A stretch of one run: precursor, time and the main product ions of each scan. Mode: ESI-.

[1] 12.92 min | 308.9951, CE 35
60.992:100 91.076:2 99.026:2 108.017:1

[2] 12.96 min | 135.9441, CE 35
109.941:100 135.944:80 102.737:6 105.838:5 66.440:5 77.645:5 78.507:5 58.682:5 51.261:5 61.203:5 53.220:5

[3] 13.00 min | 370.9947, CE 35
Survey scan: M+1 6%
60.992:100 91.079:4 343.067:2 65.076:2 163.153:1 72.009:1

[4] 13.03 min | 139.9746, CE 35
60.992:100 122.906:82 74.993:78 68.995:33 91.077:33 78.958:27

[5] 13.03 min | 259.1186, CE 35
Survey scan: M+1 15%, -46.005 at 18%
87.008:100 259.118:53 115.039:50 172.766:47 101.669:41 171.772:40 78.789:36 50.757:31

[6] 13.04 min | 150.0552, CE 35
150.055:100 107.037:36 136.016:29 106.065:21 124.003:21 67.071:16

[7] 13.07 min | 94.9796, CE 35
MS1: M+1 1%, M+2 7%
76.969:100 94.980:32

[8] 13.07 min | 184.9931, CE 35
60.992:100 114.957:53 122.967:2 87.008:2 141.091:2 97.065:1 80.964:1 147.897:1 90.996:1

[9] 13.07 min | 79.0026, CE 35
60.992:100 58.993:4 78.999:2 64.452:2 75.285:2 62.163:2 56.310:2

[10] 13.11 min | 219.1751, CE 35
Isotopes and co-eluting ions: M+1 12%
219.175:100 201.114:6 91.080:4 110.994:3

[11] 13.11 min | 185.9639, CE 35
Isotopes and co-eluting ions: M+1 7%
60.992:100 61.995:42 91.077:38 106.905:37 140.067:36 115.960:34

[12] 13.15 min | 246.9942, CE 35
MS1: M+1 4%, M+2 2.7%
60.992:100

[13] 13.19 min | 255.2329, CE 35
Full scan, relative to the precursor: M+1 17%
255.233:100 91.078:1 144.815:1 170.207:1 183.996:1 124.167:1 188.919:1 70.077:1

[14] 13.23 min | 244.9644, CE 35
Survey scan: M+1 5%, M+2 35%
60.992:100 87.007:58 90.974:41 82.109:39 177.166:39

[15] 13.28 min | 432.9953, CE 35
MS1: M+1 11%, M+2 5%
60.992:100 91.075:5 91.081:2 162.952:2 251.072:2 169.206:2

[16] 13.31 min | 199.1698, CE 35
199.170:100 128.996:72 68.995:19 58.993:16 99.006:8 146.986:7 154.959:6

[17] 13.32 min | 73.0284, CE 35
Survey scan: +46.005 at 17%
73.028:100 52.607:2

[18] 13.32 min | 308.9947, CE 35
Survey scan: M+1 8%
60.992:100 91.076:3 280.928:2 211.800:2 222.830:2 202.874:2 57.032:1

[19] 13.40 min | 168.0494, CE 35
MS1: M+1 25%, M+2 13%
168.049:100 81.952:39 125.097:11 91.079:7

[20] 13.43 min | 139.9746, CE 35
74.992:100 122.906:97 60.992:94 113.934:49 73.028:47 91.076:45 79.112:40 100.005:39

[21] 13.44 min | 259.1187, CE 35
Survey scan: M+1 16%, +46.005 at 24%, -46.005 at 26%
87.007:100 91.079:38 143.036:38 119.906:36 75.952:33 63.002:33

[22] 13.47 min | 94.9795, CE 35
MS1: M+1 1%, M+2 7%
76.969:100 94.980:31

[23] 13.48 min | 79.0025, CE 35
60.992:100 58.993:3 58.372:2 72.142:2 67.472:2 62.378:2

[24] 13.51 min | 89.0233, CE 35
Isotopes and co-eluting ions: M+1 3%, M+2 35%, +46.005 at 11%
89.023:100 73.010:6 71.013:5 59.013:4 60.992:3 87.095:2

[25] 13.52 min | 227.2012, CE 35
227.202:100 182.803:7 191.994:6 148.957:6 52.000:5

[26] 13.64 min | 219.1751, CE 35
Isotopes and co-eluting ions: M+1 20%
219.175:100 91.079:4 201.112:4 133.137:3

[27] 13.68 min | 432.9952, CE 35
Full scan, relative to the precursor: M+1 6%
60.992:100 91.079:3 318.746:2 292.077:2 394.709:2 120.945:1 78.878:1 57.032:1

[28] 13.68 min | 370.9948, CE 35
60.992:100 91.079:3 67.947:2 91.074:1

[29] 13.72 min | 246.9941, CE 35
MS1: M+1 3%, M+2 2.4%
60.992:100

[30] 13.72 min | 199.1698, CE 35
199.170:100 128.996:75 68.995:20 58.993:17 146.987:8 154.959:6 69.914:5 89.966:5 146.080:5 178.123:5

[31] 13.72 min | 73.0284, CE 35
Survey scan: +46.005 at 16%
73.028:100 69.797:3 52.151:2 67.810:2 57.200:2 59.758:2 64.923:2

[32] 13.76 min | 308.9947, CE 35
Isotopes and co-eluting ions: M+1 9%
60.992:100 294.848:2 240.458:2 290.340:2 59.438:1 55.400:1

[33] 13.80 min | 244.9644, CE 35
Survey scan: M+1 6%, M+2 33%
87.008:100 188.939:91 158.799:80 91.078:75 83.049:64 166.791:64 181.212:59 76.929:54 97.064:53

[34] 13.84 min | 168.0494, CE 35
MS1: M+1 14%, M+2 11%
168.049:100 81.952:37 125.096:16 153.005:8 68.994:7 119.908:7 155.907:6

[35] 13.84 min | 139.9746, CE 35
60.992:100 74.993:96 122.905:50 91.077:45 68.919:34 58.899:32

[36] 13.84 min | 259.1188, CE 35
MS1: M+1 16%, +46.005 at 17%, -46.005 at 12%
87.008:100 259.119:42 153.860:41 72.915:39 84.953:35 57.034:34

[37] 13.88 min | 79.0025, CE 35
60.992:100 58.993:2 77.411:2 53.937:2 65.478:2 64.358:2 65.613:2 62.837:2 54.645:2 53.786:1

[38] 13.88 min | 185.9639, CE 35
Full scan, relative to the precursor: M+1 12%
60.992:100 61.995:76 115.961:65 68.896:45

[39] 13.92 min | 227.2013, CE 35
227.202:100 91.079:8 168.048:7 177.044:7 128.138:7 191.216:7 115.055:7 127.038:6 53.004:6 61.031:5 59.990:5

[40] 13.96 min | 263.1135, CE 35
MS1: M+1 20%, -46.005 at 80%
87.008:100 145.050:75 184.668:50 71.420:41 51.743:37

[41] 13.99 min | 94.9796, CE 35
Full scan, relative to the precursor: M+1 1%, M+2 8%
76.969:100 94.980:33

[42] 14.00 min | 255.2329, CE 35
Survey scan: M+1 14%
255.233:100 91.078:2 150.106:1 51.025:1

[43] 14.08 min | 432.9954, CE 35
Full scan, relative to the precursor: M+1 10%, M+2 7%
60.992:100 91.079:4 91.075:2 400.164:2 262.210:2 81.869:2 66.924:1

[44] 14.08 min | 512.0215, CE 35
60.992:100 91.076:5 91.081:2 194.930:2 135.866:2 492.090:2 96.080:2 63.017:2 58.974:1 55.024:1 50.980:1

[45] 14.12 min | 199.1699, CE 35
199.170:100 128.996:72 68.995:18 58.993:14 91.075:9 91.080:9 155.107:6 146.987:5 99.005:5 140.081:4 167.013:4 57.982:4 116.995:4

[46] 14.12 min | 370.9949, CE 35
60.992:100 91.077:3 234.959:2 61.014:1

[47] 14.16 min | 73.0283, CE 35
73.028:100 58.064:2 65.930:2 62.821:2 52.012:2

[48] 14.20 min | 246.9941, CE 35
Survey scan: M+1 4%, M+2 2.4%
60.992:100

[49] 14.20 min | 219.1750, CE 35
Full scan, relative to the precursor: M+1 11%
219.175:100 87.008:7 57.033:5 201.113:5 91.079:4 125.964:4 157.087:4 57.948:4 189.867:4 104.032:4 73.028:4 161.145:4 59.044:3

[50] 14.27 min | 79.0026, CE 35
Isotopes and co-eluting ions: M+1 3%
60.992:100 58.993:2

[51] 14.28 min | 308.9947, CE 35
60.992:100 91.080:2 245.843:2 89.921:2

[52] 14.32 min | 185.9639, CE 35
60.992:100 138.888:30 115.960:26 91.080:25

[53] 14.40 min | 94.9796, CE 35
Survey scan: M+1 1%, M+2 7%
76.969:100 94.980:32

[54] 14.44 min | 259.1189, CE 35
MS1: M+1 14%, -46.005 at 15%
87.008:100 91.079:43 229.035:30 50.080:19

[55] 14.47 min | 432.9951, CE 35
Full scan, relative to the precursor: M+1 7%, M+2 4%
60.992:100 91.075:4 91.080:2 267.905:2 361.199:2 149.810:2 114.012:2

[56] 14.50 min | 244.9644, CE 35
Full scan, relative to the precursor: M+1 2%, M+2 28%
87.007:100 57.033:99 186.014:62 163.033:62

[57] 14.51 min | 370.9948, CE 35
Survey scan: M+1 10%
60.992:100 91.078:4 164.119:2 94.120:2

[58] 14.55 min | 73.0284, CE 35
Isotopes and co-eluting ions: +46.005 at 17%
73.028:100 64.761:2 57.450:2

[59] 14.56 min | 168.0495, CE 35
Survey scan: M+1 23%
168.049:100 81.952:33 125.096:8 153.006:7 71.012:7 87.095:6 81.962:6 52.967:5

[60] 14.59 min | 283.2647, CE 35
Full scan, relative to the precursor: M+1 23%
283.264:100 91.077:14 99.924:9 90.092:9 237.301:8 197.100:8 84.949:8 79.872:7 79.090:7 66.896:7 71.083:7 74.880:6

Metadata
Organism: Mus musculus
Instrument: Thermo Q Exactive Orbitrap
Preparation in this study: Cells rinsed in ice-cold ammonium acetate, extracted with 80% methanol, dried, resuspended in water/acetonitrile; ZIC-pHILIC HILIC column, Q-Exactive, polarity switching, MS1 resolution 70,000.
Sample: treatment: IL-2 and IL-15 stimulation; material: primary NK cells from spleen
Study: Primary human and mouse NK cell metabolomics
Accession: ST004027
